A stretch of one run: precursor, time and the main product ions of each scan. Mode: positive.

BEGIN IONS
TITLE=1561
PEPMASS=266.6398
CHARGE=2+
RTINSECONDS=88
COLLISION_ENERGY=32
72.0809 100
433.2040 47
239.1501 32
248.9880 27
84.0444 21
102.0550 17
70.0653 15
415.1941 14
256.1768 12
55.0546 11
END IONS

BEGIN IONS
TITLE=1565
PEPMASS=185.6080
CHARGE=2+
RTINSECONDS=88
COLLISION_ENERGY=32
156.0770 100
74.0601 37
110.0714 37
56.0498 25
84.0444 21
126.0551 20
269.1605 15
58.0654 10
251.1501 10
249.1346 8
END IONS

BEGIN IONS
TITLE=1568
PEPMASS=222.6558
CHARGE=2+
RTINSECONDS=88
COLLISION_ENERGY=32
225.0430 100
207.0325 25
227.0217 8
209.0115 7
122.0273 3
166.1137 2
126.0163 2
135.0219 2
222.6542 1
END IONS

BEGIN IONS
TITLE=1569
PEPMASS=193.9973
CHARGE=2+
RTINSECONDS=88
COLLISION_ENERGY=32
115.9942 100
124.9996 77
135.0440 44
139.0036 32
230.9813 24
148.9999 19
186.9916 16
55.9349 16
130.0224 15
175.9838 15
END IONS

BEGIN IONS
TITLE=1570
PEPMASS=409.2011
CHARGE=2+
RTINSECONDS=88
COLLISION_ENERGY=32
409.2015 100
110.0715 76
129.1023 58
75.0554 39
136.0760 34
84.0808 27
169.0609 27
319.1432 26
186.0878 26
504.2208 18
END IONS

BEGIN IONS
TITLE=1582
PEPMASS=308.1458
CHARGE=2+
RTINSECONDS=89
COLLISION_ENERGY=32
70.0654 100
116.0705 57
87.0554 55
386.2155 50
185.0557 34
501.2356 25
88.0396 22
70.0291 19
441.1865 16
278.6262 14
END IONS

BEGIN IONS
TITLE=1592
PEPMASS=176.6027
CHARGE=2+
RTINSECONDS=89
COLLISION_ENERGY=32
159.0473 100
135.0110 43
156.0769 40
78.9847 24
110.0717 22
96.9957 20
56.0498 15
249.1350 7
84.0445 6
58.0657 6
END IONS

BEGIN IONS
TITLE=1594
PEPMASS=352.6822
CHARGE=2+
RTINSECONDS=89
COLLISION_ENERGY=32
130.0500 100
147.0766 96
84.0444 60
343.6776 58
129.1024 37
72.0809 31
102.0553 27
84.0810 27
344.1777 26
101.0713 24
END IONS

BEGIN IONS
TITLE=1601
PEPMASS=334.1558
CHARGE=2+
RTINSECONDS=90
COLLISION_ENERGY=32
136.0758 100
129.1021 16
504.2409 16
84.0446 12
84.0808 11
119.0492 10
91.0542 8
261.1152 7
137.0794 6
110.0717 6
END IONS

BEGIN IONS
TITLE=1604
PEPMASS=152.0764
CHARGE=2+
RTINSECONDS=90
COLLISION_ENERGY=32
120.0809 100
110.0715 80
154.0248 51
156.0770 44
110.0361 39
122.5578 25
124.0511 15
136.0144 14
103.0543 12
121.0844 7
END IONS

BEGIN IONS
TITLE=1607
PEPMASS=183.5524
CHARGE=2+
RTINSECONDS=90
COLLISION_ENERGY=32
136.0759 100
203.0345 43
161.0414 21
142.0178 20
152.0368 19
183.5529 19
174.5478 16
107.0491 15
153.0441 15
119.0496 12
END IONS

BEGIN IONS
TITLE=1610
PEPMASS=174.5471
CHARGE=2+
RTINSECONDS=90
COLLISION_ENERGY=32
139.0027 100
116.0706 44
84.9599 44
70.0653 42
129.0183 38
165.0071 36
100.9911 36
160.0135 34
136.0762 31
60.0558 29
END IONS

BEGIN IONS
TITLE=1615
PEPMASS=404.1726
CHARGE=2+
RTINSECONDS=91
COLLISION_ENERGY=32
110.0715 100
404.1740 32
156.0775 25
209.1398 19
84.0445 18
237.1338 13
383.5111 11
113.0710 10
377.8425 8
470.7397 8
END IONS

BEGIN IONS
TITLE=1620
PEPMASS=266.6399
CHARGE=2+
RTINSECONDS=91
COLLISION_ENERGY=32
174.0591 100
248.9888 98
72.0809 83
433.2040 33
94.0650 25
239.1523 23
70.0654 23
102.0556 22
84.0447 17
168.9261 17
END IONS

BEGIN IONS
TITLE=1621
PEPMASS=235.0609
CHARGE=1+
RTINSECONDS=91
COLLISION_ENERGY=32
235.0607 100
217.0488 3
195.0590 1
END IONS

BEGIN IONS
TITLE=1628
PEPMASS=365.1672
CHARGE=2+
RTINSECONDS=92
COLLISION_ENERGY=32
70.0653 100
116.0707 68
87.0553 47
88.0393 21
501.2390 20
348.1417 18
98.0237 12
386.2177 12
615.2722 11
184.0720 11
END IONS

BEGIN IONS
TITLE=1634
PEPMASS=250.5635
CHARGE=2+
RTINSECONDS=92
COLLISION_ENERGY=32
85.0284 100
87.0328 48
186.0222 40
153.0403 39
86.0318 39
191.0806 37
60.0813 17
222.9764 17
204.0343 16
136.0765 15
END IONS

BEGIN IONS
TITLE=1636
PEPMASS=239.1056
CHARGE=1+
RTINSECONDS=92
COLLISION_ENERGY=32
239.1036 100
195.0741 45
142.0475 26
131.1179 7
98.0214 6
88.0759 2
152.0370 1
221.0894 1
225.0453 1
112.0989 1
END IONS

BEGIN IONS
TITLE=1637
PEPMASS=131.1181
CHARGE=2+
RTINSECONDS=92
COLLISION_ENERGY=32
131.1181 100
84.9598 47
86.0964 17
85.0481 16
90.0550 14
102.9693 8
88.0757 7
84.0446 5
88.9527 4
116.9475 3
END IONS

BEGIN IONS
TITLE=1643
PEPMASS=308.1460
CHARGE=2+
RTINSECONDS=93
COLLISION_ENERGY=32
70.0653 100
87.0554 57
116.0708 55
386.2159 46
247.0467 42
136.0762 38
185.0560 27
88.0399 26
501.2379 24
244.9930 22
END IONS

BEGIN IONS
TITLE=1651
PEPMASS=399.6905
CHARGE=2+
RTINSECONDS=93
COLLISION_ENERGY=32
399.6903 100
110.0714 92
156.0768 63
390.6855 45
183.1127 21
391.1866 15
102.0550 14
335.1683 14
84.0441 13
201.1241 13
END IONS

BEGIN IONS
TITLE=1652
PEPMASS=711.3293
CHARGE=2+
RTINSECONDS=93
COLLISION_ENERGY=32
711.3318 100
110.0714 46
209.1397 25
237.1347 12
164.1181 11
770.3901 6
1185.5303 6
702.3301 6
702.8199 5
518.3076 5
END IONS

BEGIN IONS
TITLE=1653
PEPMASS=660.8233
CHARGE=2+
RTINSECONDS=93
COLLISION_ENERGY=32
660.8235 100
129.1023 19
105.0660 15
216.0979 14
234.1092 8
147.0764 5
181.0610 5
186.1245 5
130.0497 5
199.0720 4
END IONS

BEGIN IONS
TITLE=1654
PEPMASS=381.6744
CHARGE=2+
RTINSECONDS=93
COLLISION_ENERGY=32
372.6692 100
136.0759 60
373.1703 38
247.1072 34
110.0716 32
195.0874 24
84.0445 24
102.0549 23
167.0924 17
84.0807 16
END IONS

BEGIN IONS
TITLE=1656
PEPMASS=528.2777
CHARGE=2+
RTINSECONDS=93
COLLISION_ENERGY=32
528.2781 100
129.1023 68
519.2729 54
519.7710 28
110.0714 23
84.0809 22
556.2849 15
147.0768 15
234.1086 15
419.2253 13
END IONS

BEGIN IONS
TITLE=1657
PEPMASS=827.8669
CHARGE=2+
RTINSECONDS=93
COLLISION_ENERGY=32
827.8578 100
129.1023 12
775.3511 6
709.8240 6
216.0980 6
195.0862 5
819.3640 5
818.8587 4
775.8411 3
766.8327 3
END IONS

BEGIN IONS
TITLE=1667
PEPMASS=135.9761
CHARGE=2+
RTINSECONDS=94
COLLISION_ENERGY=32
91.0543 100
119.0492 76
118.0650 6
107.0487 3
109.0650 2
108.0809 1
END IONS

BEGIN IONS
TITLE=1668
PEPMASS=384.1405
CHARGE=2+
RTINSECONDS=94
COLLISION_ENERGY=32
384.1406 100
375.1360 65
254.1246 48
284.0668 35
375.6339 29
267.0405 21
269.0965 19
70.0653 19
366.6231 13
326.6082 12
END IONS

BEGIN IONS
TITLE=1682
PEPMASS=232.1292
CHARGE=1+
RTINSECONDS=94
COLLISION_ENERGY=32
70.0655 100
214.0719 91
198.0739 75
152.0709 48
174.1278 39
END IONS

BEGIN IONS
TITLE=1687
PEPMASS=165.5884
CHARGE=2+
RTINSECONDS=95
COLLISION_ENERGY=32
123.0442 100
119.0493 40
147.0442 23
95.0493 19
124.0475 6
91.0543 4
120.0527 3
137.0593 3
121.0647 2
103.0538 2
END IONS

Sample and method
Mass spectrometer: Thermo Q Exactive HF-X Orbitrap
Run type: pooled QC
Sample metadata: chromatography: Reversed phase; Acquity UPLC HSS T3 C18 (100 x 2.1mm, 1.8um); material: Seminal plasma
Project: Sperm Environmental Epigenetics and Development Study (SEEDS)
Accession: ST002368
